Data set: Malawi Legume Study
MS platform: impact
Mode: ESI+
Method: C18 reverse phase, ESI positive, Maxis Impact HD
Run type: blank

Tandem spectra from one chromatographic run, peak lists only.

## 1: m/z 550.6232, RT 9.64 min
90.9771: 4%
154.1656: 1%
158.9659: 2%
207.0607: 1%
216.9239: 7%
226.9494: 3%
247.0618: 1%
298.3445: 6%
299.0901: 1%
384.8353: 1%
402.7779: 1%
413.2764: 2%
484.9826: 1%
529.0094: 1%
547.3582: 1%
547.4111: 3%
549.1026: 2%
550.6284: 100%

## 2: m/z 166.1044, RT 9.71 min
80.9478: 4%
83.0581: 10%
84.0457: 6%
107.9679: 4%
124.0540: 4%
124.0885: 100%
124.1304: 6%
125.0690: 5%
125.0852: 15%
125.1112: 4%
137.9482: 4%
148.0887: 19%

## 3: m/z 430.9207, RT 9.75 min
90.9788: 75%
155.9639: 7%
157.0060: 6%
158.0165: 6%
158.9631: 31%
226.9519: 100%
227.9600: 11%
258.9892: 6%
263.2046: 7%
294.9416: 6%
315.9653: 6%
319.9873: 6%
362.9710: 6%
365.1552: 6%
397.3094: 6%
428.3004: 8%
429.2605: 7%
429.3078: 9%

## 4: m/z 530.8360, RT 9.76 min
90.9766: 23%
134.9786: 4%
158.9632: 31%
184.8853: 6%
190.9035: 5%
213.9761: 4%
223.9505: 5%
226.9536: 100%
245.0151: 4%
256.9522: 5%
297.0026: 4%
329.0426: 4%
340.9600: 4%
437.3866: 3%
465.1306: 5%
484.9750: 5%
528.3112: 5%
529.2643: 4%

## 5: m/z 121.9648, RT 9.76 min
96.9189: 19%
105.0432: 9%
121.9678: 100%

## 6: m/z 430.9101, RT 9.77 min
90.9477: 4%
90.9762: 43%
140.9713: 11%
146.1603: 4%
151.0396: 4%
158.9393: 4%
158.9623: 22%
170.0203: 4%
198.9976: 5%
222.9741: 4%
226.9023: 6%
226.9500: 100%
226.9836: 4%
228.9578: 5%
229.0557: 6%
280.1039: 5%
414.1610: 4%
429.2935: 19%

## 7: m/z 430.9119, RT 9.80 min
90.9771: 30%
155.0877: 6%
158.9406: 6%
158.9623: 19%
181.0445: 5%
184.8864: 11%
191.9035: 6%
193.1027: 5%
226.9059: 5%
226.9491: 100%
227.9635: 6%
258.0077: 5%
260.8904: 5%
294.9384: 8%
295.0901: 6%
365.1437: 5%
365.9697: 5%
429.3015: 13%

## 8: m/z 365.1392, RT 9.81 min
78.0539: 8%
80.9476: 6%
90.9783: 25%
91.9783: 5%
92.9843: 8%
96.9131: 6%
158.9657: 39%
160.9670: 5%
219.0275: 6%
226.9537: 40%
229.0368: 6%
233.0759: 6%
238.0110: 7%
295.0671: 7%
298.9721: 6%
300.9127: 6%
363.1535: 6%
365.1349: 100%

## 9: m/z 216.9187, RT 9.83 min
80.9493: 100%
82.9454: 10%
90.9812: 65%
106.0866: 13%
158.9615: 12%
173.9883: 21%
200.9245: 16%

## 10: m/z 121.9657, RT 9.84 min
121.0887: 10%
121.9413: 5%
121.9673: 100%
122.0731: 16%
122.0963: 67%

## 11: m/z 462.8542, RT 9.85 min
90.9773: 32%
105.9656: 5%
132.9889: 6%
152.9667: 6%
158.9634: 49%
189.9958: 6%
190.9076: 5%
191.0331: 5%
195.9729: 7%
196.9991: 6%
226.9511: 100%
227.9597: 8%
252.8811: 7%
293.1401: 5%
294.9422: 8%
326.9936: 5%
329.1571: 6%
352.8091: 7%

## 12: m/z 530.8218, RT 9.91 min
82.9091: 4%
90.9787: 9%
141.0879: 3%
147.0174: 3%
158.9644: 26%
169.9342: 3%
215.9253: 5%
216.9196: 6%
226.9151: 3%
226.9511: 100%
227.9515: 6%
242.9382: 3%
252.8841: 3%
294.9444: 4%
308.1530: 3%
352.8045: 3%
362.9217: 6%
492.9937: 4%

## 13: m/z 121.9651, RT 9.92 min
97.9481: 5%
121.9672: 100%

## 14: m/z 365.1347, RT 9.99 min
90.9768: 44%
145.9095: 8%
158.9640: 62%
159.9999: 6%
161.0900: 6%
163.0033: 11%
226.9520: 100%
227.9497: 9%
228.9550: 6%
232.9944: 7%
295.1005: 7%
299.0019: 7%
320.8605: 6%
331.2243: 8%
347.1697: 6%
349.1364: 6%
363.2138: 6%
365.1356: 77%

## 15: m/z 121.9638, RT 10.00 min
121.9662: 100%
122.0721: 18%
122.0944: 23%

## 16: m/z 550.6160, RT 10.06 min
80.9498: 17%
87.0483: 10%
114.1538: 12%
216.9220: 29%
217.9359: 10%
226.9515: 14%
231.9248: 9%
296.3411: 10%
298.3480: 100%
299.3502: 18%
316.8422: 9%
344.2279: 10%
344.9346: 9%
348.9043: 9%
419.0239: 13%
545.0593: 12%
548.5012: 14%
548.6142: 16%

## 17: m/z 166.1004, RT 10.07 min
81.0416: 4%
109.1038: 2%
120.9724: 2%
121.9747: 2%
123.0927: 7%
124.0854: 61%
125.0799: 6%
125.1063: 2%
137.0960: 4%
148.0876: 3%
156.0676: 4%
166.0985: 100%

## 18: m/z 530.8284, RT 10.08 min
90.9774: 21%
137.0917: 5%
158.9477: 10%
158.9660: 19%
162.9978: 10%
226.9499: 100%
228.9614: 8%
229.0819: 6%
230.9858: 5%
276.9074: 5%
283.1210: 5%
293.2119: 5%
294.9418: 7%
362.9275: 19%
363.3069: 5%
365.0325: 6%
394.1129: 5%
420.9639: 5%

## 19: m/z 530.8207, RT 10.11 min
90.9767: 18%
135.0005: 4%
140.0692: 5%
158.9612: 22%
162.9979: 4%
184.1242: 6%
189.0087: 4%
195.9728: 4%
226.9224: 9%
226.9517: 100%
261.0320: 4%
263.9552: 4%
320.8713: 4%
328.0301: 4%
368.9472: 4%
461.0072: 8%
463.3383: 4%
528.3181: 5%

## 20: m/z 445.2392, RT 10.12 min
87.9795: 7%
90.9770: 19%
107.9638: 12%
140.0703: 7%
152.9612: 13%
195.9661: 7%
226.9500: 14%
241.9868: 8%
251.1197: 7%
253.9286: 7%
256.0125: 7%
263.9594: 12%
307.1548: 7%
348.1906: 8%
353.6797: 8%
443.2997: 24%
443.3351: 43%
445.2422: 100%

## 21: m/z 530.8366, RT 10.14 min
90.9756: 32%
158.9631: 31%
195.9698: 7%
200.9496: 9%
218.9177: 6%
224.9563: 6%
226.9510: 100%
232.9122: 6%
263.9597: 5%
304.9785: 6%
324.9197: 6%
343.1181: 7%
364.8852: 8%
368.9519: 5%
427.2227: 7%
436.9257: 6%
462.9368: 5%
464.2077: 7%

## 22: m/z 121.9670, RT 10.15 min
121.9660: 100%
121.9908: 9%
122.0710: 50%
122.0976: 29%

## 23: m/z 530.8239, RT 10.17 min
90.9776: 31%
118.9711: 10%
137.9101: 8%
158.9631: 68%
169.0877: 8%
190.8984: 11%
226.9502: 100%
231.1024: 8%
263.9616: 10%
303.9390: 8%
315.9711: 11%
353.1677: 8%
403.9889: 12%
436.9297: 9%
446.9742: 10%
461.1927: 8%
482.9453: 9%
488.9729: 9%

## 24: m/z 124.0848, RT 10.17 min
83.0580: 1%
107.0621: 1%
122.1421: 1%
124.0877: 100%

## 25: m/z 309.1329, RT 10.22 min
82.9453: 9%
107.9669: 4%
123.0306: 7%
172.9827: 7%
175.9523: 3%
193.0944: 3%
193.9671: 5%
195.0224: 4%
213.9788: 4%
240.9685: 4%
251.1623: 5%
263.9486: 12%
307.0989: 5%
309.1302: 100%

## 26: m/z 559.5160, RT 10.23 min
90.9784: 20%
129.1414: 10%
133.0861: 11%
158.9626: 26%
174.9643: 8%
189.0148: 8%
224.9615: 9%
226.9510: 25%
233.1783: 8%
255.0007: 8%
267.1194: 12%
276.9983: 11%
284.7566: 12%
326.9500: 11%
356.1588: 9%
515.3204: 11%
557.4243: 9%
559.5226: 100%

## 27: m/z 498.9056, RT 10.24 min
90.9760: 20%
158.9648: 33%
175.0346: 7%
203.1178: 7%
226.8785: 7%
226.9500: 100%
227.9576: 7%
235.1355: 8%
239.0776: 7%
252.8745: 9%
254.0524: 7%
265.1003: 7%
294.9379: 15%
430.9256: 7%
431.8782: 12%
496.3219: 22%
496.5094: 7%
497.1979: 8%

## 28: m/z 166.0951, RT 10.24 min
83.0562: 4%
84.0439: 4%
107.0616: 4%
109.1034: 5%
120.9693: 6%
124.0872: 73%
125.0652: 5%
125.0823: 17%
126.0783: 4%
147.0943: 5%
148.0615: 4%
148.0900: 10%
166.0980: 100%

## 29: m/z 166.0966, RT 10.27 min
83.0602: 13%
84.0462: 3%
103.9637: 4%
108.9979: 5%
109.0369: 4%
109.0701: 4%
124.0874: 100%
125.0864: 14%
148.0916: 8%
149.0833: 4%
149.1029: 3%
166.0972: 93%

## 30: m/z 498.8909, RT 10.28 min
90.9771: 18%
143.0321: 7%
158.9668: 21%
175.0324: 6%
216.9346: 6%
226.9506: 100%
227.9558: 9%
263.1274: 6%
302.7904: 5%
326.8831: 5%
349.1628: 6%
362.9281: 15%
365.9177: 5%
430.9212: 11%
467.3208: 6%
479.8249: 6%
495.8316: 5%
496.5547: 5%

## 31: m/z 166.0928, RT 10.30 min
83.0622: 10%
84.0816: 7%
94.0252: 4%
107.0672: 3%
123.0822: 4%
124.0885: 100%
125.0761: 9%
125.0962: 6%
125.9041: 5%
137.0977: 3%
148.0873: 14%

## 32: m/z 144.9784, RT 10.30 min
80.9424: 1%
85.0400: 1%
103.9567: 1%
104.0417: 2%
121.9663: 100%
122.9703: 2%
123.9644: 5%
131.9619: 12%
144.9823: 26%

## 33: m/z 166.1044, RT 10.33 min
81.0728: 3%
83.0598: 6%
84.0441: 14%
107.0719: 3%
107.9665: 3%
124.0872: 100%
125.0394: 4%
125.0766: 8%
149.0863: 3%
152.0052: 4%

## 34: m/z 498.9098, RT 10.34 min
87.0475: 7%
90.9789: 41%
158.9665: 34%
184.1334: 6%
184.8966: 6%
199.0694: 6%
226.9532: 100%
227.9625: 7%
263.0157: 6%
294.9388: 13%
318.8659: 7%
360.9925: 6%
362.9254: 18%
373.1608: 6%
388.8702: 9%
431.8659: 6%
432.9881: 11%
497.2282: 7%

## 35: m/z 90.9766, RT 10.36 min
76.9335: 9%
79.9917: 16%
88.0053: 100%
90.9784: 16%

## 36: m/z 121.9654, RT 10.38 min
83.0599: 5%
103.9543: 5%
121.9653: 100%

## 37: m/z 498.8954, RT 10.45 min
87.9780: 9%
90.9775: 36%
140.0679: 6%
158.9643: 30%
166.0919: 6%
216.0305: 5%
226.9511: 100%
227.9554: 11%
228.9537: 8%
276.0486: 6%
294.9358: 9%
362.9254: 17%
387.9681: 6%
398.9604: 5%
432.9968: 6%
457.2781: 9%
479.2159: 6%
497.3468: 8%

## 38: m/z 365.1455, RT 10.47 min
90.9791: 100%
123.0347: 5%
128.9466: 4%
158.9633: 76%
162.9978: 8%
184.8899: 7%
226.9522: 94%
227.9639: 4%
255.0034: 5%
259.1588: 4%
293.1351: 4%
296.9878: 4%
298.9741: 8%
306.1524: 5%
316.8106: 7%
322.9639: 4%
341.9976: 6%
363.1720: 7%
